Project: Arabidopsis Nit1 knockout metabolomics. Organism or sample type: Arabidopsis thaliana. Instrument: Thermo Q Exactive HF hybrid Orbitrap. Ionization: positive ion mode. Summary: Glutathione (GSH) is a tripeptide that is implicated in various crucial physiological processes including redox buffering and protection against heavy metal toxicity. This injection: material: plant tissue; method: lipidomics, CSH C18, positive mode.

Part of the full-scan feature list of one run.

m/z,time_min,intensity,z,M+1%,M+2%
695.4641,5.30,2.3e6,1,36,-
580.4942,5.30,2.3e6,1,41,-
575.5046,5.30,2.1e6,1,43,-
673.4819,5.30,1.6e6,1,43,-
814.5598,5.30,1.5e6,-,-,-
765.6182,5.30,1.4e6,1,58,-
688.4917,5.30,1.3e6,1,55,-
697.4808,5.30,1.0e6,-,-,-
699.4976,5.30,9.1e5,1,63,-
790.5340,5.30,7.9e5,-,-,-
721.4790,5.30,7.4e5,-,-,-
744.5991,5.30,6.8e5,-,-,-
693.4479,5.30,6.6e5,1,42,-
671.4662,5.30,6.4e5,-,-,-
788.5472,5.30,6.3e5,-,-,-
585.4506,5.30,6.2e5,-,-,-
603.5349,5.30,6.0e5,-,-,-
573.4881,5.30,5.9e5,-,-,-
719.4641,5.30,5.8e5,1,58,-
191.0706,5.30,5.4e5,-,-,-
740.5231,5.30,5.3e5,-,-,-
717.4474,5.30,4.9e5,-,-,-
214.1009,5.31,1.1e6,-,-,-
131.1625,5.31,1.3e6,-,-,-
887.5678,5.32,3.2e6,1,62,20
905.5803,5.32,3.0e6,1,63,-
301.1412,5.32,2.3e6,-,-,-
185.6313,5.32,1.7e6,-,-,-
601.5189,5.32,1.2e6,1,51,-
888.6331,5.32,1.1e6,1,56,-
185.6367,5.32,1.1e6,-,-,-
185.8821,5.32,7.8e5,-,-,-
159.0112,5.32,6.5e5,-,-,-
413.2667,5.32,6.0e5,-,-,-
185.8874,5.32,4.9e5,-,-,-
889.5124,5.33,4.3e6,1,83,41
756.5541,5.33,2.4e6,1,53,-
680.5991,5.33,2.1e6,1,57,-
746.5748,5.33,2.1e6,-,-,-
324.2173,5.33,1.9e6,-,-,-
607.5132,5.33,1.2e6,-,-,-
745.5935,5.33,1.1e6,-,-,-
715.5107,5.33,1.0e6,-,-,-
664.6044,5.33,9.6e5,1,53,-
820.5836,5.33,8.4e5,1,34,-
611.4646,5.33,6.9e5,-,-,-
816.6498,5.33,6.1e5,-,-,-
188.0550,5.33,5.5e5,-,-,-
852.6116,5.33,5.1e5,1,72,-
613.5629,5.33,4.9e5,-,-,-
751.5335,5.33,3.0e6,1,43,13
786.5051,5.33,9.2e5,1,37,-
866.5885,5.33,6.6e5,1,60,-
605.5153,5.33,6.3e5,-,-,-
692.5197,5.33,5.9e5,-,-,-
605.5506,5.33,5.7e5,-,-,-
730.5403,5.33,4.6e5,1,26,-
786.6011,5.34,3.8e6,1,46,11
812.5804,5.34,1.1e6,1,54,-
436.3425,5.34,5.1e5,1,20,-
551.4260,5.34,4.6e5,1,43,-
406.7941,5.36,1.1e6,2,53,-
445.3681,5.36,9.3e5,1,27,-
484.4518,5.38,1.3e6,1,36,-
302.1447,5.38,4.9e5,-,-,-
611.5558,5.38,4.0e6,1,58,-
551.5043,5.38,1.2e6,1,35,-
669.5592,5.38,8.7e5,1,56,-
478.3899,5.38,6.1e5,1,32,-
815.5654,5.39,1.6e6,1,49,17
810.6089,5.39,1.5e6,1,53,-
664.6037,5.39,9.1e5,1,44,17
423.3991,5.39,8.9e5,1,37,-
567.4206,5.39,8.3e5,1,57,-
740.5483,5.39,5.9e5,1,57,-
637.4811,5.40,4.9e6,1,51,11
214.0803,5.40,1.3e6,-,-,-
214.1019,5.40,1.3e6,-,-,-
233.1124,5.40,5.5e5,-,-,-
659.5364,5.40,5.3e5,-,-,-
141.0006,5.41,3.8e6,-,-,-
629.5665,5.41,1.8e6,1,59,-
660.5586,5.41,1.2e6,1,39,-
615.4992,5.41,1.2e6,1,50,-
214.0742,5.41,6.3e5,-,-,-
788.6257,5.41,2.7e6,1,57,17
538.5200,5.41,8.0e5,1,29,-
773.5315,5.42,1.4e6,1,61,-
214.1056,5.43,5.6e5,-,-,-
190.1486,5.44,4.4e6,-,-,-
190.3937,5.44,2.9e6,-,-,-
190.3993,5.44,1.9e6,-,-,-
626.5725,5.44,6.6e5,-,-,-
190.6498,5.44,4.7e5,-,-,-
184.0736,5.44,1.4e6,-,-,-
489.3945,5.45,1.1e6,1,32,-
311.2583,5.46,4.4e6,1,20,-
304.2109,5.46,5.2e5,-,-,-
593.5146,5.46,4.5e6,1,38,17
337.2740,5.46,4.2e6,1,23,-
577.5199,5.46,2.1e6,1,43,-
939.6727,5.46,1.5e6,1,24,-
814.6423,5.46,1.3e6,1,64,-
193.1449,5.46,1.3e6,-,-,-
508.5457,5.46,1.2e6,1,40,-
801.6274,5.46,1.0e6,1,15,-
610.5409,5.46,8.7e5,-,-,-
193.1506,5.46,8.2e5,-,-,-
755.5677,5.46,6.8e5,-,-,-
784.5812,5.46,6.2e5,-,-,-
193.3959,5.46,6.2e5,-,-,-
131.1625,5.47,1.7e6,-,-,-
793.5236,5.47,1.1e6,1,46,-
756.5543,5.47,1.0e6,1,69,-
263.2372,5.47,5.3e5,-,-,-
512.4834,5.48,1.3e6,1,38,-
214.1056,5.49,5.2e5,-,-,-
1194.8192,5.50,4.0e6,1,82,35
808.5838,5.50,2.3e6,1,54,-
214.0803,5.51,1.3e6,-,-,-
556.5307,5.52,3.0e6,1,37,-
619.5302,5.53,1.4e6,-,-,-
906.5160,5.53,1.1e6,-,-,-
601.5191,5.53,1.0e6,-,-,-
912.5324,5.53,7.8e5,-,-,-
834.2203,5.53,5.9e5,1,76,-
929.5046,5.55,3.3e6,1,70,37
552.4329,5.55,2.8e6,1,55,-
805.5722,5.55,2.0e6,-,-,-
123.6390,5.55,1.9e6,-,-,-
886.5566,5.55,1.5e6,-,-,-
594.5103,5.55,1.4e6,-,-,-
772.7181,5.55,1.3e6,-,-,-
123.6419,5.55,1.2e6,-,-,-
692.5229,5.55,1.1e6,1,40,-
226.8766,5.55,1.0e6,-,-,-
840.6562,5.55,1.0e6,1,67,-
563.4673,5.55,9.7e5,1,36,-
227.1273,5.55,7.6e5,-,-,-
810.6257,5.55,7.3e5,1,80,-
209.0810,5.55,7.1e5,-,-,-
123.8899,5.55,6.4e5,-,-,-
620.5333,5.55,6.4e5,-,-,-
658.5405,5.55,5.9e5,-,-,-
226.8837,5.55,5.4e5,-,-,-
191.0705,5.55,5.3e5,-,-,-
569.4352,5.55,4.8e5,-,-,-
773.7227,5.57,5.2e5,-,-,-
144.1749,5.58,4.9e5,-,-,-
196.6527,5.58,4.0e6,2,13,-
196.8975,5.58,2.9e6,-,-,-
196.9033,5.58,1.9e6,-,-,-
809.0847,5.58,1.9e6,1,27,-
876.5722,5.58,7.7e5,-,-,-
907.5800,5.58,7.0e5,-,-,-
799.0957,5.58,5.6e5,-,-,-
797.5917,5.59,2.2e6,2,96,-
1190.8904,5.59,5.4e5,-,-,-
603.5353,5.60,6.3e5,-,-,-
184.0735,5.61,1.0e6,-,-,-
337.2741,5.61,8.7e5,-,-,-
341.3055,5.61,8.0e5,-,-,-
824.5565,5.61,5.4e5,1,36,-
680.5992,5.61,5.3e5,-,-,-
304.2126,5.61,5.8e5,-,-,-
902.6482,5.62,1.4e6,1,49,-
999.2911,5.64,1.4e6,1,78,55
998.2896,5.64,1.3e6,-,-,-
740.5198,5.64,1.2e6,-,-,-
834.5999,5.64,1.0e6,1,62,14
834.2207,5.64,9.9e5,-,-,-
835.2221,5.64,9.6e5,1,63,40
610.1845,5.65,9.4e5,1,63,41
619.5304,5.65,9.2e5,1,46,-
414.3735,5.66,4.2e6,1,27,6
214.0741,5.67,6.3e5,-,-,-
800.6559,5.68,4.3e6,1,58,15
611.5559,5.68,2.2e6,1,53,13
629.5666,5.68,2.0e6,1,51,12
805.6117,5.68,1.3e6,1,67,20
669.5590,5.68,1.3e6,1,53,-
664.6036,5.69,1.2e6,1,48,13
929.6180,5.69,8.3e5,1,48,-
656.5834,5.69,8.0e5,1,35,-
302.1448,5.69,6.0e5,-,-,-
838.5584,5.69,5.6e5,-,-,-
661.5395,5.69,5.6e5,1,38,-
900.6697,5.69,4.7e5,-,-,-
163.1330,5.70,1.7e6,-,-,-
913.5101,5.71,8.3e5,1,76,39
829.5813,5.72,2.5e6,1,50,13
774.2543,5.72,2.0e6,1,73,52
824.6255,5.72,1.2e6,1,56,-
905.5794,5.72,7.6e5,1,58,22
550.4476,5.72,6.3e5,1,43,-
890.5194,5.72,6.2e5,-,-,-
812.6932,5.73,1.7e6,1,67,27
151.0755,5.73,1.5e6,1,10,-
766.6529,5.73,1.0e6,-,-,-
815.6358,5.75,1.0e6,1,35,-
